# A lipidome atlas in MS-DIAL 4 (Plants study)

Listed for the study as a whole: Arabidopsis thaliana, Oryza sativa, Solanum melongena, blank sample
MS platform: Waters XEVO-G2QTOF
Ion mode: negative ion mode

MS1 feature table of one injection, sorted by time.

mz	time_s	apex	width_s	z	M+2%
671.467	592	1.0e3	15	-	-
176.843	600	1.9e3	58	-	-
671.470	610	8.8e2	6	1	-
695.470	612	7.4e2	6	-	-
671.469	614	8.3e2	6	-	-
693.454	614	8.4e2	17	-	-
695.463	619	1.0e3	5	-	-
695.470	621	1.1e3	18	-	-
180.841	624	1.1e3	5	-	-
109.040	627	2.1e3	24	-	-
671.468	630	9.2e2	15	-	-
178.842	631	2.5e3	127	-	-
671.469	642	9.6e2	19	-	-
695.461	647	9.2e2	3	-	-
695.466	653	8.8e2	11	-	-
180.843	661	1.0e3	2	-	-
180.839	666	1.2e3	9	-	-
695.467	671	9.1e2	10	1	-
180.841	673	1.2e3	6	-	-
180.840	677	1.1e3	4	-	-
695.465	682	8.1e2	5	-	-
180.841	694	1.2e3	25	-	-
671.466	696	9.3e2	10	-	-
180.839	700	8.5e2	2	-	-
671.466	701	9.7e2	16	-	-
180.840	704	1.1e3	25	-	-
951.507	708	1.8e3	2	1	51
937.536	708	3.9e3	1	1	30
695.468	718	9.2e2	7	-	-
671.470	718	9.3e2	5	-	-
176.844	738	1.9e3	35	-	-
695.471	738	9.2e2	4	-	-
671.463	744	9.9e2	2	-	-
671.469	745	7.8e2	3	-	-
671.461	748	7.4e2	4	1	-
695.466	749	8.3e2	10	-	-
180.842	751	1.1e3	5	-	-
180.839	752	1.2e3	12	-	-
671.468	763	7.9e2	13	-	-
695.469	772	8.9e2	13	1	-
